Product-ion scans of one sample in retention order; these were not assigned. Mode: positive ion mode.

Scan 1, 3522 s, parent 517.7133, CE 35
mz	Height
198.8670	999
481.6086	605

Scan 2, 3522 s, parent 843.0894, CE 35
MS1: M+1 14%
mz	Height
528.9835	999

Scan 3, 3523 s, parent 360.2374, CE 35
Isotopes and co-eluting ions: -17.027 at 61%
mz	Height
154.9533	76
173.1431	71
205.2294	74
234.9799	91
270.1754	332
272.2516	195
275.2635	111
279.1485	116
289.1995	526
311.1765	320
324.7404	999
337.1166	82
342.2551	785
342.9802	383

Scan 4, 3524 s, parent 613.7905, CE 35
mz	Height
397.1735	167
454.9750	238
532.0410	452
555.6312	338
567.1955	999
586.6793	354
595.5638	663

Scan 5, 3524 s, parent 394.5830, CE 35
mz	Height
120.9874	202
167.0203	184
221.2653	103
251.1647	189
270.8710	197
306.3260	133
323.2939	147
335.1317	397
339.2980	82
345.3152	143
353.1798	143
356.2149	87
376.2440	278
377.4112	999

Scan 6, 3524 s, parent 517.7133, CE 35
mz	Height
271.2194	88
405.9755	114
453.2058	268
458.4418	172
474.5087	333
482.4167	257
486.3248	99
489.1703	194
499.0699	999
500.2449	519

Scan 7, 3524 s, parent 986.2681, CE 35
mz	Height
934.0635	149
954.4458	999
955.6714	148

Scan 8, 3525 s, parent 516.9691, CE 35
mz	Height
176.8210	496
385.1201	364
387.2700	411
416.4899	298
467.0076	574
499.3584	999

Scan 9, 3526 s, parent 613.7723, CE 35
mz	Height
256.0358	269
367.3585	186
454.8796	638
471.1076	245
471.8054	244
476.2029	136
492.5342	285
493.3871	170
525.0190	319
542.0704	148
543.7757	381
567.9758	274
595.4443	999
596.3260	362

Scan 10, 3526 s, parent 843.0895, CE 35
mz	Height
244.6764	999

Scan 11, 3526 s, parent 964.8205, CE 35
mz	Height
309.4562	999
723.9573	542

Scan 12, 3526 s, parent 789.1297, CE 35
mz	Height
401.1456	524
755.1423	999

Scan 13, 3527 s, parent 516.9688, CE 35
mz	Height
323.2791	434
396.8883	353
438.4788	999
440.0784	614
453.4296	941
479.9664	617
498.8189	962
499.5781	413

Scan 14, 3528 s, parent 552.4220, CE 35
mz	Height
348.9344	435
366.1371	433
436.8859	843
474.7569	273
535.7070	737
547.1678	999

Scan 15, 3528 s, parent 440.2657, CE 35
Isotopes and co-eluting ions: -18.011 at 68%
mz	Height
145.1262	249
188.9798	273
250.8326	247
267.0959	405
279.1643	196
306.2988	200
353.4383	413
365.7961	291
380.2475	202
404.6650	495
419.2975	511
422.4273	795
423.3701	999
436.3876	214

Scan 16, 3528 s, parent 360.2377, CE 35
mz	Height
108.9858	221
171.8424	168
197.2071	179
199.1360	143
220.8612	146
245.8861	195
289.0660	465
307.0749	204
318.9760	153
324.2284	602
325.0094	999
329.0219	722
341.8466	320
342.7086	371

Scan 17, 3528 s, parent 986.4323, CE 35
mz	Height
966.2458	999

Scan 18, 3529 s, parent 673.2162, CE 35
mz	Height
310.0106	701
343.2595	596
455.4261	384
655.0234	999
656.3187	239

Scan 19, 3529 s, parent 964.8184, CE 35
mz	Height
545.6104	347
720.7046	811
801.4042	297
825.4009	745
875.9933	172
921.8918	216
927.4938	999

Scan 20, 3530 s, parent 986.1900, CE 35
mz	Height
433.8075	60
701.4724	255
956.6367	75
965.5300	999
967.1316	47

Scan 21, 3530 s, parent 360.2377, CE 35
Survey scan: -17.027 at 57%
mz	Height
184.9688	127
188.9842	97
193.1222	85
219.2702	156
223.1796	87
231.0405	110
247.0592	234
269.2160	100
275.2158	257
289.0263	244
311.7022	122
314.9660	71
329.1411	306
342.2738	999

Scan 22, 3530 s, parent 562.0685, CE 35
mz	Height
343.1937	332
382.1481	365
452.1447	173
473.5391	332
485.8580	111
487.9641	344
503.2884	353
518.2815	218
527.4525	283
559.5579	999

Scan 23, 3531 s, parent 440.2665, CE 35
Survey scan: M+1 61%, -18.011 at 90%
mz	Height
162.8217	288
185.0955	536
266.1948	803
283.1002	230
289.1119	380
352.3724	230
353.9415	174
381.0948	910
395.3348	116
398.7950	745
411.1729	230
422.3628	999
423.1878	377

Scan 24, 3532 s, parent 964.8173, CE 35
mz	Height
738.1866	418
745.4777	424
811.9051	999
908.6326	553
932.6486	451

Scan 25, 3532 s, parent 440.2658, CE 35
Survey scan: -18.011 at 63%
mz	Height
210.1466	289
219.1621	184
244.3045	420
294.9779	492
296.2606	295
368.3842	828
386.8975	412
394.1498	703
401.8488	972
412.7143	261
418.2101	407
421.4744	298
422.1717	999
423.3740	233

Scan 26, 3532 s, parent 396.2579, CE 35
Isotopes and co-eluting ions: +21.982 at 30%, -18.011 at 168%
mz	Height
175.0120	43
239.9485	43
250.0668	41
257.0215	74
306.1521	76
345.0369	54
351.2971	110
355.1322	116
356.3857	150
364.8805	92
368.4418	132
378.2246	999
379.2519	202
385.0552	72

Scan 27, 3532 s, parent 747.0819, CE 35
mz	Height
357.1856	492
386.2664	352
586.7811	211
587.9785	145
628.8023	222
674.1780	304
716.0823	396
728.8569	439
737.2872	999

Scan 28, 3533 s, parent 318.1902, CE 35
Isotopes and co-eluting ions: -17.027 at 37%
mz	Height
156.8762	98
183.1538	149
203.2494	85
241.0677	84
265.1901	159
267.1062	112
269.0896	126
272.2681	75
277.0292	63
286.9257	135
298.0811	68
300.3290	232
301.0299	999
308.8171	83

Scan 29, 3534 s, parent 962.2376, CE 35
mz	Height
477.6797	541
887.1990	999
905.6115	564
943.7531	836
944.8295	494

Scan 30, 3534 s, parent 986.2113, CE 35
mz	Height
566.9073	192
970.7329	999
972.6730	684

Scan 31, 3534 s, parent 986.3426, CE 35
mz	Height
720.8640	345
773.3151	85
792.8976	94
874.6207	310
907.2511	218
931.8271	203
940.6874	999
943.8151	107
949.6553	75
977.9247	380

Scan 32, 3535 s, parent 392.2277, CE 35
mz	Height
143.1048	441
148.9760	999
150.1577	396
167.0817	717
167.9008	244
279.0566	648
280.1690	498
300.0530	246
314.9365	399
329.2419	464
342.9813	918
356.7092	616
374.4485	581
375.3655	255

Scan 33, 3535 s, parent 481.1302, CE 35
mz	Height
247.1400	158
290.2476	189
337.0326	170
409.0473	95
421.3079	369
440.0271	195
444.9522	233
463.4088	999
464.1538	183

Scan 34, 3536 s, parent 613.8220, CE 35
mz	Height
281.0442	301
338.2755	99
381.3002	241
397.1438	230
415.3110	152
433.1432	166
455.1531	92
473.2708	244
502.6912	189
574.5208	999
577.5435	199
595.8755	263

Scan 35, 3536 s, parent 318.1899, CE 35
mz	Height
132.9920	142
183.2144	150
200.1044	132
226.7482	331
237.0959	319
251.2092	151
267.2080	420
271.8942	294
273.8731	363
282.9315	198
287.1312	132
290.2586	406
300.1295	999
300.8709	588

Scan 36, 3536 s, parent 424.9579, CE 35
mz	Height
150.1692	132
170.8597	152
219.0352	151
230.9044	185
249.1885	280
290.9498	266
330.9614	101
353.2391	179
364.3812	140
365.3245	133
374.7586	133
379.4317	162
407.1053	999
413.0757	110

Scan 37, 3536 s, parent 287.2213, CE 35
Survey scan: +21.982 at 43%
mz	Height
119.0382	44
159.0902	65
180.9337	44
198.7824	55
206.1838	226
223.1553	135
227.2178	268
245.9250	107
269.1482	999
270.1949	312

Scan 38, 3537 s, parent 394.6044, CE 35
mz	Height
123.1338	100
135.1781	97
161.1792	92
172.9900	59
229.2139	157
235.1140	108
323.2719	73
327.2235	87
330.9695	83
344.3932	56
349.2259	153
358.8683	419
376.1344	391
377.3428	999

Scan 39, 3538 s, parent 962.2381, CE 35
mz	Height
918.8544	999

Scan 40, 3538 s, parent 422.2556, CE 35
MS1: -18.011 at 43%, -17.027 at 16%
mz	Height
261.0641	280
272.8482	208
292.1663	866
352.9983	235
364.1912	608
372.4003	231
386.9221	999

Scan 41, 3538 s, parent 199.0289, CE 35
mz	Height
80.9978	122
84.9509	68
94.9771	90
96.9610	229
106.9269	118
107.8707	60
111.0364	240
120.9449	151
125.0634	82
127.9849	149
157.9547	748
163.0562	225
181.0948	999
189.9901	70

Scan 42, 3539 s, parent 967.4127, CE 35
mz	Height
522.5822	999
770.9748	828
956.0049	280

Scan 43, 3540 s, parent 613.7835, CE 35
mz	Height
197.1533	207
222.2263	999
269.9692	897
349.6959	776
357.2354	203
453.8266	343
491.2728	816
563.1531	263
570.9213	445
571.6198	288
577.0599	347
577.8684	757
595.0758	831

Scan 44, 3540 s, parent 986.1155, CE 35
mz	Height
442.2937	116
840.2646	481
884.8824	127
967.8617	139
971.9790	999

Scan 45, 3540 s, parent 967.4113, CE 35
mz	Height
792.0510	999
959.9512	446

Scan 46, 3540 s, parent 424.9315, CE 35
mz	Height
211.0982	701
249.2451	437
261.8315	383
331.3557	727
347.3429	378
349.3277	407
353.2773	992
364.0076	534
371.3554	751
389.2772	510
405.8987	533
406.8300	999
407.7361	625

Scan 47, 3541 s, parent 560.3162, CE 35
mz	Height
245.9798	198
253.1738	91
319.9558	208
372.3705	149
391.3333	999
532.9456	342
544.9024	214
551.0507	559

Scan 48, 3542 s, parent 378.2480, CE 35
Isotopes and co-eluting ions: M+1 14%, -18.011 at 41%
mz	Height
133.1249	852
150.9401	276
177.1989	488
183.2078	638
189.1296	367
191.1715	296
273.1434	466
282.7998	407
302.1076	548
324.1456	999
332.1191	738
342.8203	793
347.2990	695
361.2575	555

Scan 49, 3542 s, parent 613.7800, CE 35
mz	Height
328.2350	320
397.1172	501
455.2806	474
489.7036	356
500.1379	372
532.3307	319
557.8179	394
567.2979	503
569.0216	241
577.0454	282
579.7557	261
591.3095	626
595.4387	932
596.3582	999

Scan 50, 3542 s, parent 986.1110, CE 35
mz	Height
441.3647	163
462.9709	63
732.7544	262
770.1605	68
804.6228	46
839.0328	589
935.3966	999
955.0110	342
969.9792	165

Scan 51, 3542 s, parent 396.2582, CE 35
mz	Height
119.9954	418
120.9808	605
186.9400	238
197.2050	730
278.1265	493
347.0894	999
360.2976	467
361.2165	213
376.4577	365
377.4673	596

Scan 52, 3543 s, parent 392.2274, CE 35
mz	Height
149.0660	999
150.0108	204
164.9941	187
167.0231	293
179.2267	117
235.2786	275
243.2661	99
254.7134	166
261.7652	195
278.2370	103
306.3816	162
343.2361	194
347.9683	158
374.0526	299

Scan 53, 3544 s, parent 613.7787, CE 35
mz	Height
455.3596	682
467.5470	999
539.7648	681
593.1359	687

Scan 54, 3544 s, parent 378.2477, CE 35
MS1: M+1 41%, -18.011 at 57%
mz	Height
121.0517	260
144.9213	215
157.0447	253
165.0778	262
179.0114	331
294.7740	372
297.2338	253
329.0734	340
336.8459	272
342.0667	411
342.9255	417
346.9262	258
360.0721	535
361.1690	999

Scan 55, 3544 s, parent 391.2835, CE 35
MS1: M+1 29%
mz	Height
123.0975	178
136.8826	176
149.0006	611
150.0783	999
166.8340	343
252.2747	203
260.0865	213
260.8189	724
272.1441	268
280.0540	635
340.0204	387
342.9115	951
357.0535	335
364.0083	202

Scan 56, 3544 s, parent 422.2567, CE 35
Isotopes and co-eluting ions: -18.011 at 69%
mz	Height
194.7880	312
255.1388	271
263.2538	525
283.0187	285
326.9515	360
337.2463	441
345.2643	360
350.9173	897
369.2791	313
376.2596	540
387.3572	373
390.7188	999
403.0743	271
405.2909	374

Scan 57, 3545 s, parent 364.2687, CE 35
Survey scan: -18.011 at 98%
mz	Height
138.9760	127
146.9983	293
149.1013	250
150.8964	144
216.9734	230
239.2788	127
253.7299	130
259.2709	134
269.1013	439
275.1548	193
295.1700	470
301.0974	999
328.9821	345
347.2059	836

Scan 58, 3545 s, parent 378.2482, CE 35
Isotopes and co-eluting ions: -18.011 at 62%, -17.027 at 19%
mz	Height
135.1225	65
145.0635	148
149.0517	103
165.1505	381
169.1053	59
201.1732	432
217.0109	123
278.8577	91
302.0903	707
306.9689	84
329.0873	179
342.9012	855
360.2844	999
361.2450	953

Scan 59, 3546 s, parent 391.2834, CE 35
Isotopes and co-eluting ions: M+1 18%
mz	Height
148.9987	878
157.1769	144
166.9819	999
168.0577	239
176.8557	170
221.0904	318
239.2143	160
278.8758	453
279.8786	375
297.1559	193
307.1472	162
310.2824	344
357.1116	267
375.3086	550

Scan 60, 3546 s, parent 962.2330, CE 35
mz	Height
505.1314	461
684.0893	396
882.0870	517
943.3745	999

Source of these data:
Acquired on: LTQ-FT (Thermo Fisher Scientific)
Run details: a blank or control run
Data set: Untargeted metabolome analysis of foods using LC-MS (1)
